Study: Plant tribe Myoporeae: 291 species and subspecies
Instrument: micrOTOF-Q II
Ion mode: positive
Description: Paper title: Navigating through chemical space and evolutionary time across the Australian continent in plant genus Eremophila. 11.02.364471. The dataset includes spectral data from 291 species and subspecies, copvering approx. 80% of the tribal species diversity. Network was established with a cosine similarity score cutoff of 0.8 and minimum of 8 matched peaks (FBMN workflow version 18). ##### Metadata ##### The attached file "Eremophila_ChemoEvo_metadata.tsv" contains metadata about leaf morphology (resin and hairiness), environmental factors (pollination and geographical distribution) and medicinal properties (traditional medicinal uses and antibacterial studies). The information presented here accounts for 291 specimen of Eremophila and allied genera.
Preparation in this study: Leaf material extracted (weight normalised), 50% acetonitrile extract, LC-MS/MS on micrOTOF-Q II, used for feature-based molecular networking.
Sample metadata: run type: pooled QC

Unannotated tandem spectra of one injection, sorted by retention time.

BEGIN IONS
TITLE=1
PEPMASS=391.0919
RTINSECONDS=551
295.022 10
302.079 35
330.066 30
331.045 12
331.089 14
358.071 31
361.052 17
375.082 15
376.076 100
377.092 34
END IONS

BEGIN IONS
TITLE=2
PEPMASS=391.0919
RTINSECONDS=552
274.049 7
302.075 16
330.078 22
331.083 7
358.073 23
359.073 8
376.083 100
377.091 21
END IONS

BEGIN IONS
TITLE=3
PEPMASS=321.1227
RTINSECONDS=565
97.028 100
105.070 31
118.077 18
119.085 33
131.085 19
135.080 23
145.065 36
145.100 18
146.073 65
147.079 25
149.059 24
159.080 18
159.114 22
163.076 41
164.082 27
165.093 23
169.102 50
187.111 20
197.095 76
215.106 51
225.090 27
243.102 29
END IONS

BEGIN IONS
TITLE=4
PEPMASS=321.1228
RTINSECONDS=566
97.029 100
105.071 37
118.077 23
119.084 40
121.064 23
133.064 23
135.080 23
145.064 33
146.074 75
147.079 23
149.059 26
159.116 25
163.075 51
164.082 33
165.089 27
169.101 53
171.116 22
187.112 33
197.097 62
215.108 45
225.094 38
243.103 44
END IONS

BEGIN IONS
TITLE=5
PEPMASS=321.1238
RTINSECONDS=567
97.028 100
105.070 38
118.077 16
119.084 35
121.063 16
131.087 18
133.065 17
135.080 22
137.060 16
145.065 23
146.072 68
147.079 20
163.076 26
164.082 29
165.091 28
169.101 47
187.114 22
197.096 59
215.107 40
225.091 22
243.101 29
261.112 16
END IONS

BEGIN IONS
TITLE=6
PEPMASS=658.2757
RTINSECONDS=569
215.100 2
243.106 3
261.110 10
321.134 100
322.138 15
323.134 3
338.155 6
END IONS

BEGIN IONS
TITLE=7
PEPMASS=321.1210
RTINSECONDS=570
97.029 100
105.069 45
119.085 49
121.064 22
133.065 27
135.081 29
143.084 26
145.068 27
146.074 75
147.081 34
149.060 22
159.116 32
163.074 43
164.083 35
165.091 45
169.101 59
187.112 27
197.097 58
215.108 39
225.094 26
243.103 38
261.111 25
END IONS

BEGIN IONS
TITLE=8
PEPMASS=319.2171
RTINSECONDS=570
97.029 100
105.070 55
119.086 37
121.067 22
131.086 21
133.065 23
135.079 22
143.084 27
145.102 29
146.072 81
147.082 21
149.059 21
159.118 26
163.075 36
164.082 32
169.101 61
171.120 26
187.115 25
197.095 44
215.107 52
225.092 22
243.098 37
END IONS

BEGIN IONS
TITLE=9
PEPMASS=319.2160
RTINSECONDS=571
91.054 42
93.070 34
97.031 100
105.070 79
107.084 34
119.085 46
121.062 35
131.086 40
133.100 42
145.064 50
145.099 60
146.074 89
147.080 33
159.118 50
163.076 36
165.097 37
169.103 55
171.117 46
187.147 80
197.095 68
215.106 70
243.103 53
END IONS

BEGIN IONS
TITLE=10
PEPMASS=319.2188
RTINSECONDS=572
91.056 36
93.068 29
95.086 24
97.029 87
105.070 100
119.086 33
127.113 38
131.087 41
133.101 29
143.085 60
145.099 74
146.073 50
147.081 32
149.062 27
159.117 30
165.091 24
169.100 39
187.148 82
188.147 32
197.094 50
215.104 26
243.104 32
END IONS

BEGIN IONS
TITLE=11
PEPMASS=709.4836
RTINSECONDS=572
131.081 8
145.106 4
255.207 10
273.221 38
274.225 5
283.216 5
301.216 100
302.215 19
310.236 5
319.226 74
320.229 21
321.227 5
337.229 5
END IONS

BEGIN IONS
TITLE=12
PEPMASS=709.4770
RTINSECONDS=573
147.110 6
255.212 12
273.221 46
274.222 11
301.213 100
302.217 27
319.228 59
320.229 16
337.228 7
514.993 5
END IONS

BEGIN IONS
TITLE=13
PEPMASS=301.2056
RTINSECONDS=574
67.058 6
79.054 6
81.070 5
95.083 7
105.067 12
106.084 5
109.116 5
117.071 6
119.087 6
121.071 6
133.100 12
145.115 9
147.079 9
159.117 8
161.097 5
173.150 5
185.130 6
201.168 7
255.053 5
258.051 8
286.047 100
287.050 21
END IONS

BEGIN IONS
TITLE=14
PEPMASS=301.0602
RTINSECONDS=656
105.036 13
119.084 6
123.013 6
137.026 5
148.986 8
153.018 36
167.000 18
181.012 6
195.036 8
223.040 100
224.047 18
225.053 22
241.049 14
242.055 10
251.039 13
255.065 74
256.070 20
256.129 5
269.046 48
270.040 9
283.060 54
284.061 15
END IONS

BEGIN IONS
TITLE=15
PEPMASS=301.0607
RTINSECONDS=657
105.033 11
111.045 3
123.007 10
137.023 4
138.996 4
148.987 15
153.018 31
166.998 12
181.014 9
223.038 100
224.043 20
225.056 20
241.047 14
242.059 5
251.036 7
255.066 94
255.177 3
256.066 17
269.044 35
270.047 7
283.062 44
284.056 15
END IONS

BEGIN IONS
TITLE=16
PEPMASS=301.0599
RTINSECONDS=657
103.057 5
105.034 7
123.010 5
137.025 6
148.986 10
153.018 33
154.023 4
167.002 8
181.018 7
223.039 100
224.041 17
225.053 19
241.049 11
242.052 4
251.038 5
255.065 82
256.068 15
269.046 39
270.046 7
283.060 49
284.066 11
301.056 4
END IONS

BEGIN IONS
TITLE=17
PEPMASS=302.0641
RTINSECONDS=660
79.053 9
81.070 8
93.069 16
95.086 9
105.033 9
105.071 8
107.085 21
119.086 12
135.115 11
148.985 14
153.019 38
166.997 11
223.040 100
224.040 21
225.054 15
241.052 14
255.065 78
256.067 16
269.046 36
270.045 10
283.060 59
284.065 12
END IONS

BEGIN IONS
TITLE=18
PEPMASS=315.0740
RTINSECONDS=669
91.084 11
109.098 15
145.100 11
157.097 11
168.034 12
176.176 12
211.146 13
241.104 12
266.056 13
272.108 15
300.062 100
301.064 29
END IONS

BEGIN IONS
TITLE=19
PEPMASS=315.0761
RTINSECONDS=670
107.084 6
125.106 6
145.099 7
147.120 6
168.005 8
171.085 7
201.163 8
208.815 7
255.156 8
272.058 6
282.047 14
300.063 100
301.069 16
313.066 6
END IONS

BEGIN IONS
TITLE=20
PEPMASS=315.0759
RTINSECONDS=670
123.095 10
168.011 12
251.212 9
271.195 10
273.078 11
282.047 9
297.179 10
300.062 100
300.172 11
301.067 40
301.114 23
END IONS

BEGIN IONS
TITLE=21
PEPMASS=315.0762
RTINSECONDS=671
133.071 10
133.108 12
168.004 13
282.046 12
297.361 10
300.062 100
300.188 12
301.073 25
301.122 15
END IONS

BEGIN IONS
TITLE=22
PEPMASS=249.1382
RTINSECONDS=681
67.054 8
79.054 4
81.069 3
83.049 100
84.053 4
91.054 7
93.070 9
95.049 8
95.086 3
105.070 8
107.086 3
109.064 4
111.044 23
119.086 12
121.067 3
123.078 3
131.084 3
133.101 2
147.079 7
149.096 4
151.074 4
175.074 3
END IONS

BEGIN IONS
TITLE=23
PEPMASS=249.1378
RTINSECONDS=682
67.054 7
79.055 5
81.069 4
83.049 100
84.052 5
91.054 7
93.070 6
95.049 8
95.086 3
105.070 7
107.084 4
109.065 4
111.044 22
119.085 12
121.064 5
121.102 3
129.069 3
131.087 4
133.099 3
147.082 6
149.097 6
151.078 3
END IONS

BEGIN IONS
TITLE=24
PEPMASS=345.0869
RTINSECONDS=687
175.041 6
269.046 14
283.077 5
284.067 19
287.058 31
288.058 6
295.056 25
296.057 9
297.089 5
300.059 7
301.065 5
311.053 30
312.064 100
313.068 29
314.090 5
315.049 27
329.068 62
330.071 65
331.081 16
END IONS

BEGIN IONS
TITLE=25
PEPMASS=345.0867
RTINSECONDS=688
121.029 8
219.134 4
255.071 8
266.089 4
269.041 12
270.055 5
284.066 18
285.074 5
287.060 28
295.062 25
296.060 8
300.063 5
301.074 5
311.056 35
312.064 100
313.073 17
315.053 18
316.062 6
329.069 57
330.074 53
331.079 20
337.211 4
END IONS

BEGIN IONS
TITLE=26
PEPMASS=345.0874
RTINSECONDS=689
226.085 6
231.113 6
239.211 6
245.082 5
269.038 11
283.057 6
284.071 24
287.056 33
288.059 17
295.061 29
297.106 6
299.048 5
301.075 5
311.059 38
312.064 100
312.155 10
313.067 21
315.058 18
316.051 8
329.067 60
330.074 76
331.085 16
END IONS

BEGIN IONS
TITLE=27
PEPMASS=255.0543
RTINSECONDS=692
81.077 54
95.088 31
103.050 37
107.087 68
123.112 39
135.113 40
149.102 38
153.017 100
161.119 33
184.109 41
END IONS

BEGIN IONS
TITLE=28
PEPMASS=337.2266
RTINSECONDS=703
79.054 40
81.069 52
83.086 38
93.069 63
95.085 100
105.070 38
107.086 71
109.101 60
119.087 41
121.101 61
123.117 66
131.085 40
133.103 50
135.118 37
145.105 39
147.117 46
159.119 43
173.137 34
199.147 42
213.158 33
255.206 45
301.213 28
END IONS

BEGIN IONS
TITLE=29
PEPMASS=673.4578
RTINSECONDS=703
173.138 3
272.235 3
273.218 4
281.236 3
283.198 5
284.193 3
301.216 11
319.226 30
320.248 6
337.237 100
338.235 23
339.267 5
366.226 3
END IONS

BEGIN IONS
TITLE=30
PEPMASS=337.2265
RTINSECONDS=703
69.068 37
79.053 40
81.070 99
83.085 72
91.056 36
93.070 66
95.085 100
105.071 71
107.087 84
109.100 75
119.086 53
121.101 89
123.117 94
131.084 59
133.101 85
145.101 73
147.117 69
159.116 65
161.128 37
185.132 48
199.147 60
301.215 42
END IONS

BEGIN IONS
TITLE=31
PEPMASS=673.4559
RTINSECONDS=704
241.139 3
255.211 3
267.164 2
273.219 3
301.214 13
302.224 3
319.229 27
320.230 5
321.229 3
337.238 100
338.240 23
339.235 3
END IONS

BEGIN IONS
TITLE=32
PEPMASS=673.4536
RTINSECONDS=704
273.218 3
283.207 3
301.216 13
302.224 2
319.227 24
320.232 5
337.237 100
338.241 25
339.243 3
END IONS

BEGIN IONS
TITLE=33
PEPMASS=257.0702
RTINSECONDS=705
79.055 4
91.052 4
103.057 14
123.046 2
131.049 43
132.052 6
151.041 4
153.017 100
154.022 7
173.056 2
179.036 3
END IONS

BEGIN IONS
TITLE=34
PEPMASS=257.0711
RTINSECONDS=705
91.057 3
103.054 19
107.045 3
123.043 3
131.050 42
132.053 3
151.037 3
153.018 100
154.019 7
155.024 2
173.061 2
239.072 2
END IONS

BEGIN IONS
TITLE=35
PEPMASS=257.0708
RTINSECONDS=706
79.054 2
91.054 4
103.053 19
107.050 3
131.048 52
132.053 5
151.041 3
153.018 100
154.022 9
173.056 3
END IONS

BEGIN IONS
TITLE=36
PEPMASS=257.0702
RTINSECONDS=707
91.054 4
103.054 13
107.051 3
131.049 45
132.053 3
151.042 2
153.018 100
154.022 6
173.056 2
END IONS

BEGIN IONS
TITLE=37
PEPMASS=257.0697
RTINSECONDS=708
79.053 3
103.054 15
107.047 3
131.050 40
132.052 5
151.038 3
153.018 100
154.021 7
173.061 2
END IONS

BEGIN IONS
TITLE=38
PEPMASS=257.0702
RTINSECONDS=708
91.054 3
103.054 16
107.049 4
131.049 43
132.053 4
151.042 2
153.019 100
154.020 7
173.061 2
END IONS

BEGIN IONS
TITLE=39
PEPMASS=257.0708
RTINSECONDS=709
91.054 3
103.054 13
107.050 3
131.049 43
132.052 4
151.037 2
153.018 100
154.024 6
173.061 4
END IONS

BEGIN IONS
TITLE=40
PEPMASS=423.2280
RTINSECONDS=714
81.070 75
93.070 59
95.085 60
105.070 68
107.086 100
109.102 50
119.085 75
121.102 68
123.115 60
131.085 55
133.101 67
135.116 62
145.102 54
147.116 57
159.118 47
161.132 47
171.120 54
173.131 49
185.131 49
199.147 46
283.206 83
301.216 98
END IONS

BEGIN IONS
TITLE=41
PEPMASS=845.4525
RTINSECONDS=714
107.083 3
117.061 2
135.117 3
145.098 2
241.172 2
255.213 7
265.201 5
283.208 25
284.208 4
285.224 3
301.216 100
302.223 20
303.228 5
308.204 2
319.234 7
319.281 2
387.217 6
405.227 48
406.229 22
407.224 3
423.236 14
424.235 4
END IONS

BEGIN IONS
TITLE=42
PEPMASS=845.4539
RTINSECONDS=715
151.108 2
233.158 2
255.210 10
256.209 4
265.187 4
266.193 3
283.209 26
301.216 100
302.218 22
303.209 3
319.224 3
354.760 2
387.208 3
405.234 58
406.230 15
423.237 20
424.239 7
END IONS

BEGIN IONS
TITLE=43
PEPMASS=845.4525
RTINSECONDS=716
185.134 2
209.189 2
223.122 2
255.209 7
256.221 4
265.188 7
266.188 2
283.203 22
284.214 5
301.217 100
301.327 2
302.218 20
303.226 2
319.228 2
387.225 3
405.226 50
406.233 15
407.237 3
423.237 19
424.239 6
821.412 2
END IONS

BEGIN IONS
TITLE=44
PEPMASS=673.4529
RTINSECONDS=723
95.086 16
109.098 20
127.110 6
149.065 6
149.133 9
161.129 6
163.072 7
193.123 6
199.152 9
231.136 10
245.155 42
246.166 9
255.212 37
273.227 24
274.242 7
283.203 12
284.215 6
301.214 100
302.222 33
319.224 35
320.239 10
335.220 6
END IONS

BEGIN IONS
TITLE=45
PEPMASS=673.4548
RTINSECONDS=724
95.085 8
109.102 8
109.128 6
125.153 6
127.113 9
171.111 9
189.093 13
206.112 6
233.152 10
245.154 68
246.167 6
255.211 37
256.212 6
256.244 7
273.214 25
274.221 6
283.200 21
287.189 6
301.219 100
302.224 23
319.225 60
320.230 20
END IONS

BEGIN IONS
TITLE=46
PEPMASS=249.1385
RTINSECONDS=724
67.054 8
79.054 16
81.069 14
83.049 100
91.055 9
93.070 14
95.047 8
95.084 9
105.069 16
107.085 15
109.066 5
109.102 4
111.045 26
119.085 12
121.066 4
121.102 9
129.070 5
131.085 7
133.099 4
135.081 5
147.079 10
149.094 15
END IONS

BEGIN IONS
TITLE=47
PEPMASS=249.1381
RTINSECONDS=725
67.053 6
79.054 7
81.070 6
83.049 100
84.053 6
91.054 9
93.071 11
95.050 8
95.083 3
105.070 9
107.085 10
109.065 3
111.044 21
119.086 12
121.065 4
121.104 4
131.087 5
133.098 3
147.080 7
149.097 10
151.075 3
175.078 3
END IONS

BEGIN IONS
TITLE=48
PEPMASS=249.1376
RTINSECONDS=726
67.054 7
79.054 6
81.069 7
83.049 100
84.053 5
91.054 9
93.070 10
95.048 6
95.085 4
105.070 10
107.084 9
109.065 4
111.043 19
119.086 14
123.080 3
131.088 6
145.101 3
147.080 7
149.096 6
151.075 7
157.099 3
193.088 3
END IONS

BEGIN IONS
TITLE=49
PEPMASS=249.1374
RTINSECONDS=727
67.054 7
79.053 6
81.071 3
83.049 100
84.052 4
91.054 8
93.069 7
95.048 7
95.086 4
105.070 9
107.087 5
109.065 4
111.043 20
119.085 12
121.064 3
131.084 4
133.100 3
143.084 3
147.081 9
149.097 5
151.077 5
193.086 3
END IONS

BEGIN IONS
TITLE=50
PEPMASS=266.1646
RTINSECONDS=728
67.056 3
79.052 4
81.071 4
83.049 100
84.054 5
91.054 4
93.071 10
95.050 4
95.085 5
105.068 5
107.086 6
109.067 4
111.046 20
119.086 9
121.069 3
123.078 3
133.067 4
143.085 3
147.081 13
149.097 7
151.075 7
175.073 5
END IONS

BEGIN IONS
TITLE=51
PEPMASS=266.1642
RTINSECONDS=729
79.054 3
81.069 4
83.049 100
84.053 3
91.053 3
93.071 6
95.049 3
95.087 4
105.070 6
109.065 3
111.047 16
119.084 13
121.101 3
123.075 3
131.085 5
147.077 10
148.084 3
149.097 7
151.074 6
165.090 4
175.079 3
193.084 5
END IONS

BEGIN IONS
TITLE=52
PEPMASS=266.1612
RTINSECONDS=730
67.052 5
79.057 4
83.048 100
84.052 8
91.055 4
93.070 11
95.049 5
95.084 3
105.067 11
109.098 3
111.043 18
119.084 10
121.068 3
121.103 4
131.083 4
133.097 5
147.079 11
149.097 8
151.075 6
165.090 4
175.079 5
193.087 4
END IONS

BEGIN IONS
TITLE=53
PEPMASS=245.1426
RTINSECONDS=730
79.056 27
81.069 21
91.055 37
93.070 18
95.085 58
105.070 38
107.085 35
117.070 23
119.085 25
121.098 20
129.070 15
131.086 52
143.086 37
145.101 49
149.061 16
157.101 100
159.117 30
171.115 22
185.093 29
189.088 17
199.148 51
203.106 19
END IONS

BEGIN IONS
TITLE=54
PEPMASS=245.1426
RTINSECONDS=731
67.055 16
79.056 15
81.070 15
91.054 24
93.071 33
95.086 48
105.069 39
107.085 38
117.072 26
119.085 20
129.067 20
131.085 40
143.085 47
144.090 12
145.100 43
149.060 15
157.100 100
159.117 52
171.117 20
185.094 28
189.094 14
199.148 51
END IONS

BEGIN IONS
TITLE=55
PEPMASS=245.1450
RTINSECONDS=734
67.054 17
79.054 29
81.069 23
91.054 29
93.073 36
95.084 48
105.070 38
107.086 35
117.069 24
119.085 29
131.085 33
143.085 79
144.090 17
145.100 58
149.060 15
157.102 100
159.115 47
171.115 24
185.095 30
189.091 26
199.150 63
227.144 17
END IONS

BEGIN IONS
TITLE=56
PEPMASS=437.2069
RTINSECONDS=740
69.071 11
81.071 11
95.087 12
107.088 12
119.085 9
121.099 17
135.115 12
147.119 10
149.097 11
159.114 9
201.135 10
209.129 15
233.142 10
251.188 13
269.189 29
270.198 10
297.186 43
298.188 11
315.196 100
316.195 25
333.204 30
334.200 12
END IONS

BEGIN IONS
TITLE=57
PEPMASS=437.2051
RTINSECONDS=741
93.068 7
107.086 15
121.102 9
135.115 12
145.095 6
149.101 12
185.138 7
187.110 7
187.147 16
227.137 7
229.111 8
241.116 7
251.179 9
255.138 10
269.186 17
270.192 9
287.194 7
297.183 33
298.187 7
315.195 100
316.198 14
333.214 33
END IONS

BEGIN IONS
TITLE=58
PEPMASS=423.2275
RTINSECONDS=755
81.071 29
93.068 21
95.084 22
105.070 18
107.085 24
109.100 25
119.085 19
121.100 28
123.117 52
133.102 30
145.103 21
147.118 21
149.126 26
151.108 22
159.117 31
173.134 22
177.127 19
199.145 25
255.210 51
283.203 28
301.216 100
302.220 19
END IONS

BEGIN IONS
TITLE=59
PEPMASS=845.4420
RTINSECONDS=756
133.050 6
273.214 6
301.210 38
302.225 7
319.222 9
405.224 46
406.228 10
423.238 100
423.351 10
424.237 20
830.462 5
END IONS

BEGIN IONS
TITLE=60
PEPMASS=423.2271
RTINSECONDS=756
81.069 26
93.069 20
95.084 46
107.085 34
109.100 40
121.100 31
123.117 50
133.102 40
147.116 26
149.096 27
157.103 19
159.114 23
161.132 20
173.133 22
185.133 24
187.146 24
199.145 27
255.209 57
273.221 26
283.206 27
301.215 100
302.220 21
END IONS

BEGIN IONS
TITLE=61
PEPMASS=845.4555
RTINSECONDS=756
273.221 4
301.219 17
302.190 7
302.227 5
303.230 4
319.236 4
405.228 49
405.366 4
406.246 9
407.227 5
423.239 100
424.233 25
424.352 7
END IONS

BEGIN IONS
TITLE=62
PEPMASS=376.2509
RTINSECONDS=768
85.067 16
125.070 16
129.079 14
209.132 23
275.172 17
292.207 35
293.185 36
302.187 100
END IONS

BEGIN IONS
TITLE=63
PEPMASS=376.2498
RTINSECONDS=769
209.127 46
210.115 10
218.117 9
275.176 37
276.181 11
292.201 100
293.185 93
294.192 16
295.195 9
302.190 91
303.209 18
358.276 12
END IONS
